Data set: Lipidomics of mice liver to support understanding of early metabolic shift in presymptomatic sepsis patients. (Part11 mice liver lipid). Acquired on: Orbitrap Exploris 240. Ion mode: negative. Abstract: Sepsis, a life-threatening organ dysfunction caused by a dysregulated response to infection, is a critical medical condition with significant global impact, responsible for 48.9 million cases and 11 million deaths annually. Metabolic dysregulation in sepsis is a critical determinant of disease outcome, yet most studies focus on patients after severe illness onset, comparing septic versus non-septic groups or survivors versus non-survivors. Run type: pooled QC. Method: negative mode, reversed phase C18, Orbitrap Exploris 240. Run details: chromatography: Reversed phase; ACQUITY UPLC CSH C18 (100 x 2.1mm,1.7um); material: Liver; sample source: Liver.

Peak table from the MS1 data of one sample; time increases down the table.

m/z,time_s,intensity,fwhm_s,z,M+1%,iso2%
655.061,133,5.5e5,4,1,49,37
670.029,133,3.4e5,6,1,52,72
591.119,134,9.0e5,4,1,38,26
623.089,134,5.2e5,3,1,44,27
711.072,134,3.5e5,5,1,46,27
645.947,134,3.5e5,4,1,63,107
609.057,134,2.1e5,3,1,40,52
649.943,134,1.4e5,3,-,-,-
210.950,135,9.1e5,9,-,-,-
785.092,135,7.3e5,5,1,66,-
707.076,135,6.1e5,5,1,63,85
294.885,135,1.8e5,16,-,-,-
256.955,135,8.4e5,9,-,-,-
805.993,135,5.4e5,3,1,52,71
734.095,135,4.5e5,4,1,62,59
660.000,135,2.9e5,5,1,47,100
341.049,135,2.7e5,6,-,-,-
795.964,135,2.7e5,3,1,64,-
299.002,135,2.5e5,8,-,-,-
759.074,135,1.7e5,4,-,-,-
683.058,136,9.3e5,3,1,48,33
797.961,136,3.0e5,4,1,46,42
681.096,136,2.9e5,4,1,54,39
219.845,136,2.6e5,6,-,-,-
691.953,136,1.4e5,3,-,-,-
447.063,137,1.2e6,6,1,35,-
672.003,137,3.7e5,3,-,-,-
663.973,137,2.5e5,3,-,-,-
674.004,137,2.5e5,3,-,-,-
573.089,137,2.2e5,3,1,40,53
606.038,139,1.1e6,7,1,50,-
608.987,139,6.2e5,2,-,-,-
551.011,139,6.0e5,5,-,-,-
627.067,140,1.3e6,5,1,55,-
544.038,141,1.4e6,5,1,51,29
371.065,141,1.3e6,4,-,-,-
203.074,141,1.3e6,4,-,-,-
201.071,141,1.3e6,4,-,-,-
445.084,141,9.6e5,5,-,-,-
227.494,141,7.3e5,5,-,-,-
591.137,141,8.6e5,6,-,-,-
608.036,141,5.9e5,6,-,-,-
813.319,142,1.2e6,3,-,-,-
533.118,142,1.1e6,6,1,56,-
551.148,142,6.4e5,5,-,-,-
379.158,143,7.4e5,2,-,-,-
521.083,143,7.2e5,3,-,-,-
440.074,143,5.5e5,3,-,-,-
491.189,143,3.1e5,3,-,-,-
785.092,144,9.6e5,4,1,64,-
707.076,144,8.9e5,3,1,51,86
857.324,144,4.3e5,3,-,-,-
299.026,144,2.0e5,3,-,-,-
595.095,145,1.5e6,4,1,38,32
787.065,145,1.3e6,3,1,59,51
373.045,145,7.4e5,4,-,-,-
711.071,145,3.4e5,5,-,-,-
637.142,145,3.1e5,3,-,-,-
797.962,145,3.1e5,3,1,55,-
571.111,145,3.0e5,3,-,-,-
795.964,145,2.5e5,3,1,74,-
807.991,145,2.1e5,3,-,-,-
806.995,145,2.0e5,2,-,-,-
573.109,145,2.0e5,3,1,49,-
375.042,145,1.7e5,3,-,-,-
631.986,145,1.2e6,3,1,42,66
670.028,145,1.1e6,3,1,43,64
642.015,145,8.2e5,3,1,41,49
680.056,145,3.6e5,3,1,51,37
635.981,145,3.5e5,3,-,-,-
621.957,145,3.0e5,3,-,-,-
659.999,146,5.8e5,4,1,60,97
623.955,146,2.8e5,3,1,54,75
547.092,150,5.9e5,4,1,38,-
681.096,152,1.9e5,5,1,55,43
711.071,153,3.7e5,12,1,54,48
607.059,155,1.4e6,4,1,44,30
625.984,155,1.5e5,4,1,45,55
615.955,155,1.5e5,4,1,50,96
579.061,155,1.4e5,3,1,59,42
547.092,157,3.6e5,5,1,37,-
672.026,159,1.9e5,4,-,-,-
671.099,160,3.4e5,4,1,61,46
787.065,160,1.5e5,4,1,65,46
465.304,161,4.0e5,5,1,35,-
757.073,165,1.7e5,5,1,56,52
547.092,166,2.1e5,4,1,36,-
659.999,167,2.4e5,5,1,51,102
205.840,167,1.6e5,27,-,-,-
419.180,167,1.5e5,5,1,28,-
670.028,167,4.7e5,5,1,47,68
445.084,167,2.0e5,4,1,30,20
680.057,167,1.9e5,5,1,50,28
341.049,168,3.2e5,27,1,15,-
221.025,168,3.1e5,29,-,-,-
299.002,168,2.9e5,27,-,-,-
221.842,168,2.2e5,27,-,-,-
228.960,168,1.7e5,27,-,-,-
210.950,169,1.0e6,28,-,-,-
256.955,169,9.7e5,28,-,-,-
